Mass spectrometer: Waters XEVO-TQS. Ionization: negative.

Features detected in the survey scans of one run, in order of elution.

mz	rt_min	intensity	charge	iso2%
94.936	3.47	1.3e6	-	-
233.031	3.47	1.3e6	-	-
477.699	3.47	1.2e6	-	-
123.683	3.47	1.2e6	-	-
116.704	3.51	1.6e6	-	-
498.311	3.51	1.5e6	-	-
173.108	3.51	1.5e6	-	-
451.582	3.51	1.3e6	-	-
479.043	3.51	1.2e6	-	-
169.139	3.51	8.5e5	-	-
158.960	3.51	8.4e5	-	-
451.134	3.56	1.6e6	-	-
123.939	3.56	1.3e6	-	-
187.193	3.56	1.3e6	-	-
282.582	3.56	1.2e6	-	-
136.040	3.56	1.2e6	-	-
170.612	3.56	1.1e6	-	-
267.218	3.56	1.0e6	-	-
451.838	3.56	1.0e6	-	-
62.347	3.60	1.4e6	-	-
151.725	3.65	1.5e6	-	-
266.897	3.65	1.3e6	-	-
135.591	3.65	1.3e6	-	-
233.096	3.65	1.2e6	-	-
299.162	3.65	1.2e6	-	-
156.719	3.65	1.1e6	-	-
154.670	3.65	1.1e6	-	-
119.201	3.65	9.9e5	-	-
88.598	3.69	1.4e6	-	-
232.839	3.69	1.4e6	-	-
115.232	3.69	1.0e6	-	-
123.491	3.69	8.1e5	-	-
137.192	3.73	1.6e6	-	-
136.552	3.73	1.5e6	-	-
200.637	3.73	1.3e6	-	-
186.937	3.73	1.2e6	-	-
240.906	3.73	9.0e5	-	-
498.823	3.78	1.4e6	-	-
127.781	3.78	1.4e6	-	-
266.641	3.78	1.4e6	-	-
128.101	3.78	1.2e6	-	-
92.567	3.78	1.1e6	-	-
187.001	3.87	1.0e6	-	-
283.990	3.91	1.4e6	-	-
135.719	3.91	1.4e6	-	-
269.074	3.91	1.3e6	-	-
284.310	3.91	1.3e6	-	-
171.764	3.91	1.2e6	-	-
156.655	3.91	1.2e6	-	-
266.705	3.91	1.1e6	-	-
120.610	3.91	1.1e6	-	-
341.221	3.91	1.1e6	-	-
116.640	3.95	1.5e6	-	-
498.759	3.95	1.4e6	-	-
127.909	3.95	1.4e6	-	-
248.908	3.95	1.4e6	-	-
268.946	3.95	1.3e6	-	-
128.357	3.95	1.1e6	-	-
211.009	3.95	1.1e6	-	-
128.229	4.00	1.6e6	-	-
498.375	4.00	1.3e6	-	-
169.139	4.00	9.8e5	-	-
217.411	4.04	1.5e6	-	-
479.555	4.04	1.2e6	-	-
123.875	4.13	1.4e6	-	-
248.716	4.13	1.3e6	-	-
169.075	4.13	1.2e6	-	-
255.758	4.17	1.6e6	-	-
88.598	4.17	1.5e6	-	-
479.235	4.17	1.3e6	-	-
140.393	4.17	1.3e6	-	-
128.037	4.17	1.1e6	-	-
146.411	4.17	1.1e6	-	-
170.804	4.17	9.5e5	-	-
170.676	4.17	8.6e5	-	-
479.171	4.22	1.2e6	-	-
137.256	4.26	1.6e6	-	-
498.567	4.26	1.3e6	-	-
168.691	4.26	1.3e6	-	-
88.662	4.26	1.3e6	-	-
201.086	4.26	1.0e6	-	-
267.154	4.30	1.5e6	-	-
172.532	4.30	1.4e6	-	-
120.546	4.30	1.2e6	-	-
128.101	4.35	1.4e6	-	-
93.272	4.35	1.1e6	-	-
136.680	4.35	1.0e6	-	-
116.576	4.39	1.3e6	-	-
215.170	4.39	1.1e6	-	-
268.690	4.39	9.3e5	-	-
256.142	4.44	1.5e6	-	-
118.945	4.44	1.4e6	-	-
201.022	4.44	1.3e6	-	-
127.717	4.44	1.3e6	-	-
284.310	4.44	9.8e5	-	-
123.939	4.44	9.0e5	-	-
479.043	4.44	8.0e5	-	-
232.839	4.44	7.9e5	-	-
252.749	4.44	7.9e5	-	-
157.167	4.48	1.1e6	-	-
